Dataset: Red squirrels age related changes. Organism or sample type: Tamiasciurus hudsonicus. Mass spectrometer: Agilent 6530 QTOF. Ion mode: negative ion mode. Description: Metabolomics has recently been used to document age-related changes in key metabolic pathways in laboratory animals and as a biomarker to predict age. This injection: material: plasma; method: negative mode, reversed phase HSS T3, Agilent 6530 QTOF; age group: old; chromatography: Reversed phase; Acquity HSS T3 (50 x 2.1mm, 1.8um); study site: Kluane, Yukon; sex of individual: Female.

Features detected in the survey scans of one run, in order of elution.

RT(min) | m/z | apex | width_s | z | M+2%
22.96 | 827.503 | 2.6e3 | 12 | - | -
22.96 | 496.361 | 2.6e3 | 3 | - | -
22.96 | 593.463 | 2.3e3 | 3 | - | -
22.96 | 804.531 | 2.2e3 | 5 | - | -
22.96 | 609.461 | 2.1e3 | 5 | - | -
22.96 | 884.705 | 2.1e3 | 2 | - | -
22.96 | 606.385 | 2.0e3 | 4 | - | -
22.96 | 644.434 | 1.9e3 | 3 | - | -
22.96 | 379.270 | 1.7e3 | 11 | - | -
22.96 | 448.351 | 1.7e3 | 6 | - | -
22.96 | 467.358 | 1.7e3 | 5 | - | -
22.96 | 655.427 | 1.7e3 | 4 | - | -
22.96 | 397.224 | 1.7e3 | 8 | - | -
22.97 | 381.258 | 1.0e4 | 3 | 1 | 38
22.97 | 704.436 | 9.3e3 | 4 | 1 | 28
22.97 | 653.469 | 7.3e3 | 3 | 1 | -
22.97 | 790.522 | 7.2e3 | 3 | - | -
22.97 | 468.182 | 7.0e3 | 4 | 1 | -
22.97 | 393.286 | 6.5e3 | 3 | 1 | -
22.97 | 400.149 | 5.9e3 | 4 | 1 | 43
22.97 | 791.510 | 5.4e3 | 4 | - | -
22.97 | 449.361 | 5.0e3 | 3 | - | -
22.97 | 889.718 | 4.2e3 | 3 | 1 | -
22.97 | 591.458 | 3.7e3 | 4 | - | -
22.97 | 305.179 | 3.6e3 | 4 | - | -
22.97 | 341.206 | 3.5e3 | 3 | - | -
22.97 | 676.461 | 3.0e3 | 4 | - | -
22.97 | 319.158 | 2.9e3 | 4 | - | -
22.97 | 727.608 | 2.9e3 | 4 | 1 | -
22.97 | 614.524 | 2.5e3 | 3 | - | -
22.97 | 179.056 | 2.4e3 | 8 | - | -
22.97 | 663.436 | 2.4e3 | 5 | - | -
22.97 | 444.176 | 2.4e3 | 3 | - | -
22.97 | 899.672 | 2.1e3 | 4 | - | -
22.97 | 337.154 | 2.1e3 | 11 | - | -
22.97 | 808.499 | 1.9e3 | 6 | - | -
22.97 | 633.421 | 1.8e3 | 6 | - | -
22.97 | 458.158 | 1.7e3 | 2 | - | -
22.97 | 762.492 | 1.7e3 | 11 | - | -
22.97 | 805.560 | 1.7e3 | 4 | - | -
